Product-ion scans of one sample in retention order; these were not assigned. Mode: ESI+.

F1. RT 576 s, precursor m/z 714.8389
215.262,0.05 321.376,0.05 339.397,0.08 414.458,1.00 415.462,0.37 432.474,0.05 696.823,0.06 697.830,0.05 711.804,0.12 714.830,0.12

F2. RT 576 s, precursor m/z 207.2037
83.093,0.07 109.143,0.02 124.136,0.08 148.143,0.34 164.879,0.02 165.175,0.61 166.131,0.02 166.162,0.20 167.158,0.02 207.202,1.00

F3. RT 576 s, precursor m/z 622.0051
117.136,0.55 175.200,0.46 215.228,0.41 244.258,0.47 267.276,0.38 313.318,0.40 389.400,0.50 409.424,0.47 619.600,1.00 619.681,0.54

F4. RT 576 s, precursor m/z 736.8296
157.187,0.07 233.262,0.05 421.396,0.07 422.399,0.06 689.702,0.05 733.779,0.10 733.835,0.05 734.263,0.07 734.855,0.05 736.829,1.00

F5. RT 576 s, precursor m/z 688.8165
117.136,0.17 215.264,0.16 339.392,0.20 401.382,0.52 414.458,1.00 415.462,0.37 667.865,0.27 685.756,0.45 686.701,0.21 686.762,0.30

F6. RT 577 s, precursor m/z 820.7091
99.099,0.15 101.094,0.08 115.094,0.08 157.149,0.11 175.167,0.11 233.221,0.08 817.777,0.11 818.234,0.23 818.741,0.27 820.710,1.00

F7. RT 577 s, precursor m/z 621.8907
81.046,0.33 99.098,0.24 186.158,0.24 215.190,0.23 227.246,0.23 247.879,0.52 409.856,0.34 447.374,0.26 619.486,1.00 619.553,0.31

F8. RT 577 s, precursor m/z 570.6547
164.954,0.21 284.348,0.46 337.173,0.21 550.626,0.17 552.641,0.45 553.636,0.15 567.482,0.17 568.587,0.13 568.640,0.18 570.655,1.00

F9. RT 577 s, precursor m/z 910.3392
87.058,0.27 108.105,0.28 115.095,0.40 117.112,1.00 157.149,0.32 175.165,0.61 204.193,0.23 233.218,0.51 262.247,0.27 291.274,0.40

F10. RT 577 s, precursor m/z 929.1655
87.044,0.27 233.173,0.12 447.300,0.14 505.338,0.14 563.378,0.21 621.420,0.16 737.505,0.17 853.585,0.13 927.197,0.16 929.169,1.00

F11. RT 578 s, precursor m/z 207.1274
83.060,0.13 124.086,0.16 125.065,0.02 148.088,0.30 149.089,0.06 150.065,0.02 165.112,0.69 166.098,0.19 190.093,0.01 207.124,1.00

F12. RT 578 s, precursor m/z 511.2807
101.070,0.06 142.937,1.00 177.131,0.07 216.180,0.06 283.283,0.08 343.201,0.07 508.328,0.09 508.574,0.18 509.522,0.08 509.583,0.09

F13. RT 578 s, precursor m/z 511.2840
124.084,0.05 142.937,1.00 144.931,0.13 160.949,0.09 282.272,0.05 508.583,0.17 509.362,0.11 509.513,0.05 509.584,0.12 511.289,0.13

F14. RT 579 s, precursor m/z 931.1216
87.045,0.10 117.091,0.05 447.294,0.07 737.509,0.06 907.618,0.05 908.120,0.06 928.148,0.19 928.645,0.21 929.160,0.33 931.123,1.00

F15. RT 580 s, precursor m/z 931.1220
87.043,0.12 117.090,0.04 203.127,0.04 273.187,0.04 907.616,0.07 908.117,0.07 928.142,0.19 928.643,0.30 929.159,0.23 931.121,1.00

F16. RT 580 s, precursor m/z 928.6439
87.044,0.47 117.089,0.15 203.127,0.18 563.378,0.14 737.503,0.14 907.610,0.34 908.116,0.27 908.627,0.18 925.668,0.12 928.646,1.00

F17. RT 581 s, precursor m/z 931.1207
81.032,0.02 87.043,0.11 737.500,0.03 907.619,0.09 908.116,0.08 908.620,0.04 928.146,0.24 928.643,0.17 929.159,0.19 931.118,1.00

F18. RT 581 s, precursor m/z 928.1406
87.044,0.49 175.135,0.20 505.334,0.10 907.630,0.30 908.121,0.30 908.616,0.12 909.137,0.12 925.681,0.11 926.170,0.13 928.140,1.00

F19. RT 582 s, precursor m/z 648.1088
81.031,0.06 186.122,0.06 233.172,0.04 254.957,0.05 256.952,0.03 337.105,1.00 338.106,0.13 645.491,0.05 646.440,0.03 648.108,0.91

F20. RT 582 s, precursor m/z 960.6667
115.074,0.05 117.091,0.05 175.134,0.03 445.281,0.03 795.549,0.04 957.171,0.04 957.671,0.08 958.198,0.13 958.696,0.18 960.665,1.00

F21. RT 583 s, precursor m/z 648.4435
117.090,0.05 215.144,0.05 254.961,0.05 337.047,0.05 337.104,1.00 338.105,0.10 505.336,0.04 563.384,0.04 646.441,0.04 648.444,0.83

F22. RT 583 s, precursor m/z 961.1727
87.042,0.03 117.089,0.03 679.456,0.03 957.181,0.03 957.655,0.03 958.189,0.11 958.694,0.15 959.199,0.07 959.657,0.20 961.172,1.00

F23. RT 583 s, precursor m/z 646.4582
81.032,0.12 117.091,0.20 175.132,0.12 186.125,0.17 247.830,0.11 337.104,1.00 467.312,0.15 563.371,0.11 644.454,0.14 646.458,0.19

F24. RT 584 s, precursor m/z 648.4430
81.032,0.04 117.091,0.08 175.136,0.04 186.123,0.04 233.172,0.07 337.105,0.67 338.108,0.10 646.434,0.07 646.940,0.04 648.442,1.00

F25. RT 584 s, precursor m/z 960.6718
117.091,0.03 389.246,0.02 505.336,0.03 679.459,0.02 737.502,0.03 957.179,0.02 957.665,0.03 958.188,0.15 958.694,0.15 960.669,1.00

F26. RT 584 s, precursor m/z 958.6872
87.043,0.18 117.090,0.34 233.175,0.23 331.201,0.18 505.334,0.24 621.418,0.20 737.496,0.16 795.546,0.23 873.599,0.18 958.687,1.00

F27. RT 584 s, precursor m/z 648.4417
81.030,0.03 117.090,0.08 337.104,0.58 338.110,0.10 447.291,0.04 505.332,0.04 621.415,0.03 646.451,0.03 646.795,0.03 648.442,1.00

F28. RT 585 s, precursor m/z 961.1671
175.130,0.03 505.328,0.02 737.497,0.02 795.547,0.03 957.680,0.03 958.195,0.12 958.688,0.14 959.187,0.07 959.661,0.15 961.168,1.00

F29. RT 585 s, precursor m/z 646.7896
81.033,0.09 117.092,0.10 186.127,0.13 215.148,0.10 247.828,0.11 337.102,1.00 447.294,0.18 505.326,0.11 563.378,0.09 646.790,0.10

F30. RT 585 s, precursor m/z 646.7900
117.090,0.14 175.133,0.11 186.123,0.13 233.174,0.16 247.828,0.12 267.175,0.12 273.185,0.15 337.104,1.00 447.296,0.11 646.792,0.16

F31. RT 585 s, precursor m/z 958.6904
99.081,0.17 117.091,0.14 233.173,0.14 447.295,0.13 505.330,0.20 679.452,0.27 737.510,0.17 795.547,0.25 957.163,0.13 958.690,1.00

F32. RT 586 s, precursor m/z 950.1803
117.091,1.00 175.131,0.62 215.143,0.31 244.165,0.32 273.183,0.39 302.207,0.38 563.390,0.29 737.500,0.30 946.140,0.48 946.636,0.41

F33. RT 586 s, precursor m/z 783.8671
87.042,0.12 101.095,0.06 115.077,0.08 157.103,0.06 175.134,0.09 781.196,0.09 781.546,0.15 781.875,0.27 782.216,0.26 783.874,1.00

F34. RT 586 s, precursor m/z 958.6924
117.091,0.12 175.132,0.12 447.291,0.08 505.339,0.12 621.414,0.13 679.460,0.09 956.215,0.09 956.715,0.11 957.177,0.09 958.691,1.00

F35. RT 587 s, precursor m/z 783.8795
87.044,0.19 157.121,0.10 233.178,0.06 776.889,0.07 780.513,0.05 781.203,0.13 781.534,0.19 781.878,0.16 782.235,0.18 783.871,1.00

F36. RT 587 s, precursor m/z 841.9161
99.080,0.06 447.297,0.06 496.332,0.09 677.519,0.11 678.527,0.06 679.461,0.08 783.881,0.06 839.938,0.19 840.264,0.30 841.917,1.00

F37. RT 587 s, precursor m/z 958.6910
99.080,0.17 117.090,0.22 505.339,0.22 563.374,0.17 621.419,0.17 679.457,0.25 737.501,0.20 795.547,0.20 957.174,0.23 958.694,1.00

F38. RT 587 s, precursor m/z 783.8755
87.043,0.11 117.090,0.11 305.870,0.07 447.292,0.06 467.821,0.06 739.512,0.06 781.532,0.10 781.887,0.17 782.224,0.19 783.871,1.00

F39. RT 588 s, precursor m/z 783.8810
99.079,0.11 525.353,0.09 554.376,0.07 583.391,0.08 621.415,0.08 780.567,0.08 781.536,0.22 781.886,0.19 782.224,0.22 783.872,1.00

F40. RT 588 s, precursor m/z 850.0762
397.273,0.23 679.531,0.72 680.533,0.43 827.070,0.15 846.058,0.10 847.102,0.35 847.439,0.10 847.591,0.33 848.097,0.27 850.077,1.00

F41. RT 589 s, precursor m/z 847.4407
397.274,0.37 678.520,0.22 679.527,1.00 680.535,0.65 681.537,0.28 843.574,0.42 844.061,0.31 844.581,0.43 845.089,0.32 845.581,0.25

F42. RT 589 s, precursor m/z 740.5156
117.090,0.17 419.252,0.36 460.284,0.38 701.501,0.18 736.465,0.33 736.553,0.28 737.505,0.61 738.496,0.31 738.571,0.15 740.516,1.00

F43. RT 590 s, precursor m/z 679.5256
337.105,0.40 338.106,0.08 365.084,0.06 365.135,1.00 366.139,0.21 367.137,0.04 397.271,0.07 631.398,0.04 677.408,0.22 679.530,0.15

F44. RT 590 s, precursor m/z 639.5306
81.030,0.44 87.043,0.34 247.829,0.53 286.857,0.33 357.279,1.00 409.267,0.38 438.293,0.47 447.291,0.44 563.380,0.33 637.525,0.33

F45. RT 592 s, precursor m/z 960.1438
87.043,0.06 679.451,0.04 795.548,0.05 936.637,0.05 937.136,0.06 956.212,0.04 957.166,0.23 957.664,0.22 958.186,0.37 960.146,1.00

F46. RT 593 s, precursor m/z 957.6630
87.044,0.61 203.131,0.18 563.374,0.24 795.542,0.18 936.640,0.21 937.139,0.31 937.646,0.18 954.679,0.20 955.705,0.21 957.671,1.00

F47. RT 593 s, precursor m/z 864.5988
87.045,0.09 255.230,0.07 860.252,0.07 860.581,0.22 860.915,0.18 861.254,0.19 861.596,0.19 862.118,0.28 862.626,0.32 864.599,1.00

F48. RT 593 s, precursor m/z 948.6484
87.044,1.00 115.077,0.53 117.093,0.86 175.130,0.53 200.121,0.44 233.172,0.42 302.209,0.44 331.230,0.35 679.459,0.46 795.544,0.38

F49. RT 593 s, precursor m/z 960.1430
87.043,0.08 117.090,0.03 679.457,0.03 853.581,0.03 936.635,0.08 937.135,0.06 957.164,0.23 957.669,0.32 958.184,0.26 960.144,1.00

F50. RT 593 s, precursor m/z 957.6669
87.044,0.55 505.332,0.18 679.468,0.20 737.506,0.16 936.624,0.27 937.149,0.22 937.641,0.25 938.135,0.17 955.696,0.23 957.669,1.00

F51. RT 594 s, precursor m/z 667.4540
117.088,0.19 175.134,0.12 306.215,0.16 371.237,0.11 654.530,0.10 664.458,0.09 665.507,0.11 665.802,0.15 665.950,0.19 667.458,1.00

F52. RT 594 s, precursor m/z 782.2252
87.044,0.52 117.090,0.25 175.128,0.27 255.230,0.28 505.343,0.30 583.390,0.26 737.508,0.34 779.513,0.34 780.522,0.29 782.231,1.00

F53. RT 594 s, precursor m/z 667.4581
81.030,0.04 117.089,0.07 175.133,0.08 186.121,0.06 233.175,0.07 273.185,0.06 665.486,0.04 665.803,0.04 665.949,0.05 667.455,1.00

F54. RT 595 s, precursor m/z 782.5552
99.082,0.34 186.124,0.32 447.288,0.43 467.314,0.44 583.392,0.38 621.418,0.34 738.501,0.29 779.505,0.30 780.667,0.41 782.566,1.00

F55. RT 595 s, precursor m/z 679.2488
142.940,0.02 337.104,0.37 338.111,0.12 365.136,1.00 366.140,0.20 367.136,0.02 631.399,0.04 677.406,0.15 677.506,0.03

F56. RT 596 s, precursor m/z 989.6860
117.089,0.05 175.133,0.04 233.174,0.04 795.547,0.04 902.107,0.04 960.635,0.03 986.706,0.04 987.212,0.12 987.711,0.17 989.689,1.00

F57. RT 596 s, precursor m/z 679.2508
337.104,0.57 338.106,0.10 365.136,1.00 366.139,0.26 551.327,0.02 631.401,0.02 675.950,0.03 676.485,0.03 677.406,0.24 677.506,0.04

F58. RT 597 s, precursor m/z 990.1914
81.030,0.06 117.090,0.08 175.128,0.04 986.206,0.05 986.708,0.04 987.213,0.14 987.711,0.22 988.212,0.14 988.675,0.24 990.191,1.00

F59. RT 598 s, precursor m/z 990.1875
87.042,0.02 737.501,0.04 966.151,0.03 986.682,0.04 987.209,0.13 987.713,0.13 988.102,0.02 988.224,0.11 988.669,0.23 990.189,1.00

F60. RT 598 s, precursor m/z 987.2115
81.033,0.21 99.080,0.18 117.091,0.27 233.174,0.17 505.333,0.16 621.414,0.24 679.461,0.18 737.523,0.18 983.667,0.16 987.209,1.00

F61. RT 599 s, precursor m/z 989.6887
87.044,0.02 117.089,0.02 157.122,0.02 447.289,0.02 679.457,0.03 986.174,0.05 986.694,0.05 987.209,0.14 987.711,0.19 989.686,1.00

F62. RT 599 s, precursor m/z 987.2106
81.031,0.26 175.131,0.22 505.344,0.32 621.419,0.28 679.461,0.28 737.509,0.36 795.535,0.16 911.606,0.19 985.228,0.19 987.205,1.00

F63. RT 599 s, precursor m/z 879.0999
157.123,0.07 855.597,0.07 856.080,0.07 856.602,0.07 875.664,0.07 876.134,0.20 876.623,0.30 876.968,0.07 877.122,0.15 879.096,1.00

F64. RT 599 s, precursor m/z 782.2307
255.232,0.62 273.179,0.45 389.251,0.49 447.297,0.41 496.333,0.92 496.833,0.47 779.518,0.55 780.566,0.65 780.630,0.47 782.230,1.00

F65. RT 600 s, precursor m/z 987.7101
87.044,0.42 117.090,0.25 233.174,0.23 505.332,0.24 563.372,0.25 621.417,0.26 737.500,0.31 853.581,0.21 986.190,0.71 987.711,1.00

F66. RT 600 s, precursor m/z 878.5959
99.082,0.07 117.093,0.06 409.261,0.06 855.585,0.13 856.099,0.10 856.609,0.07 874.603,0.17 876.117,0.21 876.618,0.30 878.597,1.00

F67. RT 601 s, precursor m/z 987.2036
87.044,0.51 115.075,0.21 505.336,0.21 621.419,0.22 679.462,0.34 795.548,0.16 911.625,0.24 965.657,0.20 966.161,0.15 987.210,1.00

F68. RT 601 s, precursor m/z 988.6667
87.044,0.11 99.080,0.07 117.091,0.06 563.381,0.07 621.420,0.06 965.655,0.06 984.730,0.07 986.188,0.26 986.691,0.30 988.665,1.00

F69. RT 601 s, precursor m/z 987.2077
87.043,0.29 175.132,0.34 505.342,0.26 563.382,0.25 679.457,0.29 737.509,0.30 795.541,0.22 965.671,0.27 966.161,0.37 987.213,1.00

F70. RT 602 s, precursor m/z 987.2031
87.045,0.29 117.090,0.17 447.298,0.17 737.504,0.16 911.635,0.15 965.667,0.14 966.154,0.16 984.206,0.18 984.721,0.19 987.203,1.00

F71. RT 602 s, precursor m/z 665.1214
117.091,1.00 175.133,0.56 233.174,0.84 409.264,0.80 438.287,0.57 447.292,0.72 505.328,0.70 563.373,0.77 621.417,0.88 663.464,0.68

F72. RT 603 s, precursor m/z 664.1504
81.033,0.55 87.045,0.71 117.092,1.00 186.126,0.65 267.175,0.77 389.252,0.68 447.290,0.62 525.351,0.88 563.378,0.63 621.421,0.64

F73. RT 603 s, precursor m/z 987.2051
87.044,0.57 203.130,0.18 447.299,0.14 563.380,0.13 621.419,0.17 737.502,0.14 795.544,0.16 965.675,0.15 966.157,0.17 987.198,1.00

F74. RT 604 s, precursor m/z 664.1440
87.045,0.80 117.090,0.95 247.828,0.72 267.176,0.90 306.207,0.76 331.216,0.76 389.248,1.00 447.289,0.91 505.330,0.76 621.414,0.73

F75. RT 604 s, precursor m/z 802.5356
117.088,0.16 203.125,0.19 319.207,0.15 597.390,0.15 783.532,0.14 799.540,0.16 800.549,0.51 800.629,0.15 800.878,0.40 802.543,1.00

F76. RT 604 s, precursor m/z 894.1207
157.120,0.13 469.339,0.12 539.243,0.16 540.246,0.16 841.916,0.20 842.592,0.13 891.152,0.34 891.621,0.17 891.706,0.12 894.123,1.00

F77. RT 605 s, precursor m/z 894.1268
87.047,0.10 101.070,0.10 419.249,0.10 539.237,0.11 723.540,0.19 724.525,0.11 841.935,0.10 891.156,0.10 892.151,0.20 894.125,1.00

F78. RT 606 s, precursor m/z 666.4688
117.090,0.93 248.165,0.91 267.181,0.99 325.216,0.82 389.250,0.94 467.309,0.79 505.331,1.00 563.373,0.82 621.413,0.82 666.471,0.99

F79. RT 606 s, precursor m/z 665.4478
87.044,0.91 101.096,0.82 305.869,0.89 325.218,0.78 389.249,1.00 447.293,0.91 467.311,0.90 505.332,0.78 621.420,0.90 663.466,0.88

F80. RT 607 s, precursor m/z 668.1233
87.045,0.05 99.079,0.06 117.092,0.05 247.833,0.07 389.250,0.06 447.292,0.07 665.805,0.07 666.137,0.06 666.469,0.08 668.126,1.00

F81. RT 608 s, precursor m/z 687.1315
115.072,0.09 117.087,0.12 667.464,0.09 667.797,0.21 668.108,0.10 684.430,0.16 685.152,0.16 685.437,1.00 685.544,0.11 687.135,0.69

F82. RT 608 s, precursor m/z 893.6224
157.126,0.11 206.141,0.07 273.193,0.11 467.320,0.09 723.543,0.07 841.910,0.10 842.257,0.08 891.129,0.07 891.647,0.19 893.617,1.00

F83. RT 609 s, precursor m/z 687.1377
81.031,0.07 117.095,0.08 243.170,0.08 244.160,0.08 667.787,0.12 668.443,0.07 684.456,0.18 684.802,0.07 685.439,0.62 687.133,1.00

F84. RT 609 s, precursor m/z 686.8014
115.076,0.07 117.091,0.07 325.222,0.04 337.102,0.04 401.230,0.04 505.329,0.04 667.457,0.03 679.803,0.04 684.468,0.06 686.800,1.00

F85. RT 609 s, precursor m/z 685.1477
81.032,0.53 87.044,0.55 117.092,0.45 215.143,0.42 233.173,0.64 244.176,0.43 267.179,1.00 306.210,0.49 337.097,0.43 685.155,0.47

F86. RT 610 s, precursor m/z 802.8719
87.043,0.15 117.094,0.14 175.133,0.10 200.119,0.11 799.632,0.24 800.547,0.23 800.633,0.14 800.887,0.65 801.229,0.37 802.883,1.00

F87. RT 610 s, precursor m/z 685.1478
87.046,0.69 117.092,0.83 186.122,0.82 215.142,0.52 244.165,0.72 267.175,0.50 273.185,1.00 621.410,0.52 680.459,0.52 683.490,0.61

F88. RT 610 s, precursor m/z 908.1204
87.040,0.16 738.578,0.39 739.567,0.15 884.604,0.23 885.109,0.15 903.618,0.20 905.133,0.26 905.646,0.22 906.138,0.26 908.114,1.00

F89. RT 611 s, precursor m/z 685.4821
87.042,0.48 117.092,1.00 175.130,0.61 215.145,0.67 244.166,0.70 247.831,0.71 505.332,0.51 679.444,0.48 683.441,0.49 683.964,0.48

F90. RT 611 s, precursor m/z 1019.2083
99.080,0.05 117.089,0.09 200.125,0.06 1015.194,0.08 1015.697,0.15 1016.219,0.15 1016.722,0.12 1017.227,0.19 1017.688,0.69 1019.203,1.00

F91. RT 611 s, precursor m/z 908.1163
176.133,0.08 235.154,0.09 417.237,0.07 738.568,0.21 904.120,0.13 904.933,0.07 905.137,0.11 905.641,0.23 906.141,0.20 908.119,1.00

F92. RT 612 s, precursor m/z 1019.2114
87.044,0.05 737.500,0.04 853.584,0.04 1015.208,0.11 1015.703,0.18 1016.220,0.25 1016.718,0.23 1017.230,0.14 1017.688,0.66 1019.207,1.00

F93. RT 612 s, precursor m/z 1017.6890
87.043,0.12 175.133,0.07 203.124,0.08 445.285,0.07 995.202,0.07 995.694,0.06 1015.209,0.28 1015.701,0.29 1016.039,0.06 1017.680,1.00

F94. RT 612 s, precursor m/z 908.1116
157.124,0.09 631.415,0.07 738.567,0.08 885.120,0.09 904.119,0.09 904.622,0.10 905.143,0.16 905.651,0.15 906.114,0.11 908.119,1.00

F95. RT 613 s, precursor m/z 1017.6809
87.045,0.12 117.091,0.04 175.133,0.04 995.182,0.04 1013.770,0.04 1014.734,0.05 1015.203,0.27 1015.714,0.28 1015.825,0.04 1017.689,1.00

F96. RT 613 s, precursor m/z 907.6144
87.043,0.07 353.239,0.05 884.620,0.10 885.132,0.05 903.113,0.11 903.636,0.09 904.145,0.08 905.135,0.23 905.655,0.14 907.614,1.00

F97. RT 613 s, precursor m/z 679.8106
117.091,0.05 337.105,0.34 338.107,0.11 365.136,1.00 366.105,0.05 366.140,0.26 367.143,0.05 389.252,0.04 409.268,0.05 677.412,0.18

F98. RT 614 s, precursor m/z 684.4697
87.044,1.00 99.081,0.55 117.092,0.78 244.167,0.56 273.186,0.53 366.137,0.62 367.141,0.69 679.469,0.63 679.815,0.62 684.475,0.67

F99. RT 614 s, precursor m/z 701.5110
327.230,0.14 365.134,0.23 419.253,0.59 698.456,0.69 698.559,0.35 698.953,0.74 699.474,0.93 699.565,0.19 699.980,0.42 701.508,1.00

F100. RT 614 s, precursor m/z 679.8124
87.043,0.05 117.090,0.06 233.176,0.06 337.105,0.56 338.115,0.13 365.137,1.00 366.140,0.20 447.290,0.07 663.460,0.04 677.408,0.23

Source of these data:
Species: Homo sapiens
Instrument: maXis
Preparation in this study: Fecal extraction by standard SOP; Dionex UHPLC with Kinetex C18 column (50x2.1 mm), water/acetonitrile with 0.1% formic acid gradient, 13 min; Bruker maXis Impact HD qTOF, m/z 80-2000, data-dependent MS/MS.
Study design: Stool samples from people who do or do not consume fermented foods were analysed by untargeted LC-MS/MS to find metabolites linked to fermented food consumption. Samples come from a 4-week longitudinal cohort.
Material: feces
Project: Danone fermentation study
Tags: fecal, fermentation, fermented foods
